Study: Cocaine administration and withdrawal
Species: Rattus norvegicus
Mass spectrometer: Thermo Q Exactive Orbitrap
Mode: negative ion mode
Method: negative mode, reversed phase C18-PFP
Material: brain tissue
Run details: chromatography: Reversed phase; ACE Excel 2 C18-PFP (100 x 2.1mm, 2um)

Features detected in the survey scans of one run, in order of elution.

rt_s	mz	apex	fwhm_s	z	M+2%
32	404.1	5.3e3	4	-	-
33	205.0	2.7e4	2	-	-
33	233.0	2.5e4	2	1	12
33	298.0	1.8e4	2	-	-
33	237.1	6.9e3	2	-	-
33	340.0	5.2e3	2	-	-
33	579.1	1.7e4	3	-	-
33	185.0	9.7e3	3	-	-
33	191.1	6.8e3	2	-	-
34	370.9	5.4e3	1	-	-
35	560.0	2.1e4	2	-	-
35	549.0	8.0e3	2	-	-
35	187.3	5.5e3	2	-	-
35	99.0	2.9e4	2	-	-
35	319.1	2.6e4	3	1	-
35	461.0	2.4e4	2	-	-
35	199.0	1.9e4	2	-	-
35	153.0	1.7e4	2	-	-
35	558.8	8.7e3	2	-	-
35	139.0	6.5e3	2	-	-
35	140.8	6.3e3	2	-	-
35	236.1	5.2e3	3	-	-
35	282.1	2.9e4	2	-	-
35	85.1	2.2e4	3	-	-
35	416.9	2.1e4	3	-	-
35	326.9	2.0e4	2	-	-
35	484.8	1.8e4	4	-	-
35	514.7	1.6e4	2	-	-
35	538.5	1.5e4	3	-	-
35	295.0	1.4e4	4	-	-
35	690.7	1.1e4	2	1	-
35	496.8	1.1e4	2	-	-
35	531.0	9.1e3	2	-	-
35	424.8	9.0e3	2	-	-
35	520.0	7.2e3	4	-	-
35	600.9	5.7e3	2	-	-
35	248.1	5.7e3	2	-	-
36	229.0	2.4e4	2	-	-
36	593.7	1.6e4	2	-	-
36	507.9	1.6e4	2	-	-
